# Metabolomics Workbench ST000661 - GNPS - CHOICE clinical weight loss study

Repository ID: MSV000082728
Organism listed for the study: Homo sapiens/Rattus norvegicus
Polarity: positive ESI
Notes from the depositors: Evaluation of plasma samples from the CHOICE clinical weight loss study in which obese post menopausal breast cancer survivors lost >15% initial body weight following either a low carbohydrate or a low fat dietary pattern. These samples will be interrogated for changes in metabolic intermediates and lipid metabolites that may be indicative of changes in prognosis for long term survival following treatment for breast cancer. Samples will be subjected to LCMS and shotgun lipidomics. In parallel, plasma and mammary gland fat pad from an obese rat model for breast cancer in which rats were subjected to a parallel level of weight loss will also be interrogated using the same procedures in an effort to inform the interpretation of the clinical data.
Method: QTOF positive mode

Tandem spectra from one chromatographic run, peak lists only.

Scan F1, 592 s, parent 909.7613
59.064 [6]
597.477 [1]
599.499 [1]
619.463 [3]
621.481 [1]
639.225 [1]
824.684 [10]
892.719 [1]
899.706 [17]
909.760 [100]

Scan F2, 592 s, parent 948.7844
491.378 [4]
493.388 [7]
503.405 [2]
505.420 [2]
507.358 [2]
509.384 [2]
601.513 [5]
603.527 [4]
617.509 [2]
803.687 [2]
923.709 [12]
930.821 [2]
945.752 [2]
948.780 [100]

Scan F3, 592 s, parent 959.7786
59.065 [4]
599.494 [1]
823.700 [2]
857.695 [2]
874.693 [14]
874.745 [1]
899.676 [2]
899.704 [6]
899.746 [3]
901.698 [2]
901.725 [1]
901.758 [1]
956.729 [1]
959.776 [100]

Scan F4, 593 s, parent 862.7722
547.471 [8]
549.485 [9]
551.502 [100]
573.484 [9]
575.502 [32]
577.517 [23]
589.480 [7]
845.717 [15]

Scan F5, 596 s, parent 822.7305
184.072 [4]
197.081 [4]
523.457 [5]
525.476 [3]
548.454 [3]
549.472 [6]
551.504 [9]
575.512 [4]
576.502 [4]
578.506 [8]
579.510 [3]
744.624 [3]
805.698 [4]
822.738 [100]

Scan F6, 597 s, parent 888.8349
575.502 [6]
577.518 [100]
615.495 [5]
871.737 [19]

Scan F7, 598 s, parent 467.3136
137.058 [3]
154.064 [3]
182.056 [7]
197.080 [30]
221.125 [28]
449.307 [11]
467.314 [100]

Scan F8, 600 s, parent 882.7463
263.237 [6]
337.275 [5]
561.486 [16]
571.472 [12]
573.485 [40]
575.500 [19]
585.485 [6]
587.497 [6]
597.486 [19]
599.499 [35]
601.517 [10]
853.720 [9]
865.717 [13]
882.749 [100]

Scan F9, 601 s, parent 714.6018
161.135 [4]
367.336 [19]
369.352 [100]
385.342 [8]
714.600 [41]

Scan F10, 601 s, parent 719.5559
83.012 [7]
147.120 [5]
184.071 [19]
195.100 [31]
369.351 [11]
563.445 [100]
573.457 [19]
574.461 [47]
619.470 [99]
637.480 [5]
673.557 [43]

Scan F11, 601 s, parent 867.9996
262.252 [49]
509.450 [88]
522.515 [39]
547.481 [91]
551.485 [71]
561.505 [41]
578.519 [41]
579.516 [62]
579.537 [100]
580.533 [71]
597.483 [42]
602.533 [42]
605.603 [95]
865.034 [51]

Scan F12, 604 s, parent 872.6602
550.488 [17]
551.492 [16]
573.481 [31]
574.489 [55]
575.497 [100]
576.504 [92]
577.508 [96]
597.483 [15]
598.488 [59]
599.494 [84]
600.505 [18]
601.507 [23]
837.723 [13]
855.732 [98]

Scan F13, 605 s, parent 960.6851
575.496 [6]
576.505 [3]
577.508 [4]
599.498 [5]
875.706 [76]
902.727 [37]
960.685 [100]

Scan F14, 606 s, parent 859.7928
559.471 [6]
560.473 [14]
561.486 [54]
562.489 [100]
563.500 [7]
564.504 [13]
574.488 [11]
576.507 [6]
586.488 [11]
588.504 [10]
599.501 [28]
600.505 [70]
602.522 [11]
842.729 [49]

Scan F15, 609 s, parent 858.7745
537.489 [20]
559.470 [67]
561.484 [100]
563.503 [82]
573.483 [31]
575.503 [22]
585.486 [35]
587.500 [21]
599.503 [51]
601.517 [100]
603.534 [67]
840.811 [37]
841.724 [41]
851.708 [100]

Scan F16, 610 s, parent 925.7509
575.500 [32]
576.504 [21]
577.508 [26]
601.515 [65]
602.520 [58]
603.523 [92]
604.529 [62]
625.512 [63]
626.519 [51]
627.526 [48]
628.527 [39]
651.522 [28]
652.529 [26]
908.760 [100]

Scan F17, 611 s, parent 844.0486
262.253 [56]
263.254 [28]
264.271 [38]
588.603 [56]
829.714 [100]

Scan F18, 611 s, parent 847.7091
547.472 [18]
548.474 [33]
549.487 [53]
550.490 [94]
551.500 [5]
552.505 [8]
573.487 [49]
574.490 [100]
575.502 [43]
576.505 [84]
578.521 [9]
601.517 [11]
602.521 [28]
830.730 [21]

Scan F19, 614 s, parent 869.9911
264.271 [19]
265.271 [28]
313.271 [8]
525.477 [10]
543.475 [13]
573.492 [13]
575.532 [8]
587.583 [18]
588.602 [14]
589.585 [11]
599.506 [59]
743.668 [8]
855.682 [14]
855.742 [100]

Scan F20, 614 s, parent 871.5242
573.477 [7]
573.498 [11]
575.503 [89]
576.504 [14]
577.518 [9]
599.504 [100]
601.508 [12]
601.537 [8]
837.727 [16]
855.725 [18]
855.749 [36]

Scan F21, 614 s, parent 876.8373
575.498 [43]
576.502 [49]
577.507 [100]
578.514 [95]
579.516 [71]
580.525 [16]
581.533 [10]
599.504 [12]
600.508 [13]
601.509 [49]
602.510 [66]
603.517 [54]
604.524 [13]
859.754 [55]

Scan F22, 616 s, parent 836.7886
536.475 [28]
537.478 [59]
538.490 [67]
539.493 [69]
550.494 [18]
561.481 [21]
562.490 [82]
563.492 [100]
564.508 [28]
565.506 [34]
575.503 [16]
576.507 [75]
577.509 [85]
579.524 [21]

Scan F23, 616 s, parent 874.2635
261.221 [5]
573.484 [21]
574.488 [43]
575.500 [54]
576.505 [100]
577.516 [31]
578.520 [61]
599.501 [46]
600.505 [93]
601.518 [10]
602.519 [19]
838.736 [10]
856.742 [51]
866.725 [13]

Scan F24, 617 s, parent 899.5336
339.288 [6]
575.502 [16]
576.506 [11]
599.501 [82]
600.505 [61]
601.517 [100]
602.521 [78]
603.533 [31]
604.536 [26]
625.518 [14]
626.522 [12]
864.738 [6]
881.757 [33]
882.758 [55]

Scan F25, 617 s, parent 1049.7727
116.968 [9]
195.036 [77]
854.736 [4]
855.715 [5]
855.742 [8]
891.729 [8]
903.741 [8]
929.756 [5]
989.671 [6]
1049.767 [100]

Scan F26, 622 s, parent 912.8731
589.515 [16]
599.502 [37]
601.515 [33]
603.535 [13]
613.519 [43]
615.531 [100]
617.556 [11]
625.515 [12]
627.530 [15]
630.616 [14]
632.629 [36]
650.643 [12]
894.860 [49]
895.773 [57]

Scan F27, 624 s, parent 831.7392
263.244 [2]
265.256 [3]
313.273 [7]
339.288 [2]
415.347 [7]
549.481 [4]
551.509 [19]
551.544 [3]
565.434 [3]
575.499 [35]
575.546 [3]
577.522 [20]
813.732 [12]
831.739 [100]

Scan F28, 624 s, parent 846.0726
193.018 [12]
221.049 [10]
473.331 [19]
572.471 [11]
575.494 [21]
785.675 [100]

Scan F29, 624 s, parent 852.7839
241.244 [2]
551.498 [16]
552.505 [10]
553.507 [18]
554.493 [3]
554.519 [10]
575.512 [12]
576.507 [10]
577.506 [31]
578.517 [30]
579.518 [49]
580.511 [7]
817.663 [10]
852.783 [100]

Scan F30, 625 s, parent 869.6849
262.251 [59]
262.286 [8]
263.256 [8]
264.269 [100]
265.269 [34]
586.588 [34]
586.616 [8]
587.592 [27]
587.616 [15]
612.609 [53]
613.613 [54]
614.613 [12]
615.624 [19]
853.705 [14]

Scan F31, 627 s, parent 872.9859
268.263 [7]
547.467 [6]
551.493 [4]
573.489 [21]
575.503 [100]
577.524 [17]
590.587 [10]
599.501 [64]
601.514 [22]
627.536 [5]
837.734 [5]
855.741 [28]
857.756 [5]

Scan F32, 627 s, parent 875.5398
575.502 [66]
576.505 [91]
577.518 [60]
578.521 [82]
601.517 [65]
602.521 [100]
603.532 [7]
604.536 [10]
858.760 [17]

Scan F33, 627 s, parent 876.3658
575.501 [50]
576.504 [96]
577.516 [48]
578.521 [85]
601.517 [46]
602.520 [100]
603.531 [10]
604.534 [9]
858.758 [16]

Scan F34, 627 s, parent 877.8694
575.504 [12]
576.505 [43]
577.511 [86]
578.516 [100]
579.525 [75]
580.529 [53]
601.517 [9]
602.520 [42]
603.525 [78]
604.528 [74]
605.538 [7]
606.544 [7]
860.767 [23]

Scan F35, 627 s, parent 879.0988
575.501 [9]
576.507 [27]
577.511 [56]
578.515 [87]
579.521 [100]
580.530 [62]
581.532 [31]
602.521 [16]
603.525 [53]
604.528 [83]
605.534 [56]
606.544 [9]
607.549 [7]
861.762 [14]

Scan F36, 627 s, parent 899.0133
313.270 [10]
551.502 [100]
575.499 [6]
577.518 [51]
597.486 [6]
599.502 [39]
601.518 [48]
603.533 [16]
616.609 [13]
618.634 [4]
625.517 [50]
627.533 [5]
881.755 [41]
895.959 [6]

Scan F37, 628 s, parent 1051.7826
116.967 [10]
195.036 [100]
1051.774 [43]

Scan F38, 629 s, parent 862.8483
563.501 [100]
565.517 [23]
575.501 [28]
577.516 [50]
589.517 [68]
591.532 [11]
603.532 [52]
845.755 [6]

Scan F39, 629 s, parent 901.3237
575.502 [5]
577.517 [25]
599.500 [33]
601.517 [100]
602.520 [5]
603.533 [86]
604.538 [5]
605.547 [9]
627.532 [26]
883.774 [30]

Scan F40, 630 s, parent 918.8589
264.267 [6]
577.521 [9]
601.521 [8]
603.529 [32]
614.620 [7]
621.491 [5]
623.500 [5]
636.630 [8]
828.649 [7]
858.711 [9]
900.747 [9]
900.868 [53]
905.753 [100]
918.867 [80]

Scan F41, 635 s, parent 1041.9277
175.150 [2]
182.080 [3]
229.193 [2]
243.209 [3]
264.267 [3]
369.351 [29]
617.541 [15]
634.664 [5]
673.598 [10]
803.759 [4]
856.754 [4]
883.766 [17]
907.757 [4]
1041.930 [100]

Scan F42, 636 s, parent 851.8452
551.502 [30]
552.506 [54]
577.517 [48]
578.521 [100]

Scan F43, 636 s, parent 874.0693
264.269 [41]
265.271 [51]
266.283 [25]
574.485 [29]
575.506 [58]
576.505 [100]
599.506 [46]
600.504 [36]
600.516 [27]
603.534 [21]
615.624 [24]
616.623 [35]
617.633 [47]
855.730 [58]

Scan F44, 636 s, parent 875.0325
575.500 [100]
577.517 [89]
601.516 [97]
603.532 [17]
857.757 [11]

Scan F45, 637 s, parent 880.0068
577.515 [20]
578.521 [60]
579.524 [100]
580.527 [79]
581.540 [5]
603.531 [9]
604.537 [32]
605.540 [65]
606.543 [59]
862.780 [7]

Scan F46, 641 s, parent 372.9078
106.076 [10]
122.103 [11]
137.121 [23]
148.119 [12]
164.152 [51]
177.160 [100]
261.246 [32]

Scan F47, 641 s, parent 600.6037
250.252 [29]
252.272 [22]
264.269 [4]
380.389 [2]
600.606 [100]

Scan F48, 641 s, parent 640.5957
147.117 [5]
203.177 [11]
229.190 [6]
243.212 [6]
369.352 [100]
369.377 [14]

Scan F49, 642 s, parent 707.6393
59.063 [41]
59.090 [3]
148.120 [4]
321.200 [6]
630.516 [21]
647.425 [9]
672.594 [2]
707.643 [100]

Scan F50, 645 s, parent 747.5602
149.133 [2]
161.132 [3]
175.146 [7]
184.074 [4]
215.190 [5]
319.194 [41]
329.246 [6]
337.205 [7]
360.186 [3]
369.351 [42]
379.214 [18]
697.567 [17]
697.596 [18]
747.559 [100]

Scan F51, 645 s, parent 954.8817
315.268 [14]
599.501 [11]
603.531 [13]
605.548 [100]
627.534 [9]
631.562 [15]
653.548 [94]
655.563 [98]
657.579 [20]
681.579 [11]
919.812 [7]
933.783 [10]
937.819 [83]
951.823 [7]

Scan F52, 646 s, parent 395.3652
69.075 [4]
98.942 [11]
109.100 [4]
123.119 [6]
137.134 [6]
140.986 [16]
161.134 [8]
177.164 [5]
189.168 [7]
201.044 [74]
255.209 [15]
261.257 [8]
271.252 [6]
395.365 [100]

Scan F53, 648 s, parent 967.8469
600.501 [8]
605.556 [4]
620.579 [5]
626.523 [7]
645.580 [8]
847.548 [4]
885.781 [10]
907.637 [4]
909.785 [100]
950.824 [6]
959.796 [9]
967.841 [88]

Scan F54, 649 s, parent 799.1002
217.018 [56]
411.047 [100]
587.056 [4]
605.073 [25]
781.083 [4]
799.101 [18]

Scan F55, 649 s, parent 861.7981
561.518 [2]
562.528 [4]
563.542 [3]
564.539 [9]
577.515 [26]
577.550 [2]
579.532 [23]
587.522 [2]
588.536 [7]
590.560 [4]
602.516 [2]
604.534 [5]
605.553 [25]
861.790 [100]

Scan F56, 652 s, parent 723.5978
369.337 [25]
663.443 [11]
723.597 [100]

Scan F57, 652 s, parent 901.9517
577.519 [17]
578.530 [18]
601.515 [62]
602.521 [100]
603.538 [41]
603.577 [8]
604.529 [52]
628.522 [4]
630.533 [5]
866.803 [8]
884.766 [35]
898.915 [8]

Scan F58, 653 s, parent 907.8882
59.064 [41]
577.515 [31]
578.517 [81]
579.525 [13]
580.527 [8]
604.530 [23]
605.541 [57]
606.545 [63]
607.556 [93]
608.563 [100]
610.567 [11]
633.580 [35]
634.583 [61]
904.937 [11]

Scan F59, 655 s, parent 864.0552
563.537 [45]
564.540 [89]
577.516 [10]
578.520 [20]
589.554 [38]
590.557 [100]
846.793 [23]

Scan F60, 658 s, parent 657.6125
135.118 [1]
151.148 [1]
161.134 [1]
175.145 [3]
259.243 [2]
289.271 [12]
309.063 [1]
310.051 [2]
369.348 [12]
580.329 [1]
592.371 [3]
622.417 [5]
657.611 [100]

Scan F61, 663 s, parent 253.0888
59.065 [45]
114.953 [4]
116.969 [83]
134.979 [7]
195.036 [100]
253.088 [7]

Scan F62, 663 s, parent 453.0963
217.017 [32]
259.066 [100]

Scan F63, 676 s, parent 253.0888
59.065 [43]
116.969 [81]
134.979 [7]
195.036 [100]
253.089 [9]

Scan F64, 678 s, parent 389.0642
116.969 [34]
134.978 [5]
195.036 [100]
371.053 [15]
389.064 [4]

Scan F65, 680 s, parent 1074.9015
505.263 [7]
757.544 [8]
880.726 [3]
880.974 [3]
989.838 [2]
997.790 [35]
1027.838 [32]
1039.844 [2]
1039.882 [4]
1057.005 [3]
1057.883 [8]
1074.913 [100]

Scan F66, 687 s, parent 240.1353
85.043 [39]
116.968 [6]
127.087 [88]
156.048 [5]
164.077 [5]
180.979 [7]
195.036 [6]
198.085 [11]
198.123 [7]
222.128 [4]
223.136 [8]
240.135 [100]

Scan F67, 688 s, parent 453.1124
217.018 [33]
259.064 [100]

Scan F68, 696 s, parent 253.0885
59.064 [44]
116.969 [79]
134.979 [6]
195.036 [100]
253.090 [10]

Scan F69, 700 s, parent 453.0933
217.018 [34]
259.065 [100]
453.094 [27]

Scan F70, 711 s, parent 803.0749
393.035 [100]
609.045 [45]
803.071 [41]

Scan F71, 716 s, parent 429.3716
116.969 [8]
163.113 [3]
165.091 [28]
177.090 [4]
193.020 [11]
193.056 [3]
195.037 [25]
217.019 [7]
235.067 [27]
237.082 [5]
310.996 [3]
329.007 [7]
371.055 [42]
429.372 [100]

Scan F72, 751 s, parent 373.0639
116.968 [29]
118.972 [12]
179.028 [8]
195.035 [25]
196.039 [29]
197.040 [21]
217.016 [13]
268.955 [8]
268.996 [20]
271.937 [19]
312.979 [15]
331.014 [7]
357.070 [38]
373.061 [100]

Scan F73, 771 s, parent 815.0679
324.908 [5]
427.012 [54]
603.029 [100]
621.039 [99]
797.057 [67]
815.068 [48]

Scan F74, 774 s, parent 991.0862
603.029 [89]
797.055 [100]
973.078 [40]
991.083 [8]

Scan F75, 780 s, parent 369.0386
116.969 [17]
128.970 [8]
159.017 [2]
175.086 [2]
193.019 [11]
195.035 [19]
224.887 [2]
326.992 [24]
350.960 [5]
369.038 [100]

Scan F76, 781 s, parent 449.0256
116.969 [2]
212.957 [5]
244.825 [7]
255.005 [14]
255.030 [5]
346.920 [6]
372.974 [15]
431.011 [16]
431.049 [9]
449.027 [100]

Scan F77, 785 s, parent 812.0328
441.988 [13]
515.898 [6]
618.004 [100]
812.032 [34]

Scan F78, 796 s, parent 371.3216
116.969 [51]
134.978 [5]
184.856 [6]
195.036 [100]
268.949 [12]
310.997 [17]
329.007 [37]
353.045 [11]

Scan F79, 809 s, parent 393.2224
115.075 [8]
116.968 [14]
149.023 [100]
167.030 [9]
195.035 [53]
199.141 [8]
232.982 [8]
293.008 [5]
310.150 [16]
352.041 [6]
393.226 [56]

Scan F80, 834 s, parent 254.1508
59.064 [45]
60.068 [21]
85.040 [7]
116.969 [90]
117.972 [31]
127.087 [12]
195.035 [82]
196.039 [100]
212.102 [5]
212.140 [5]
254.151 [33]
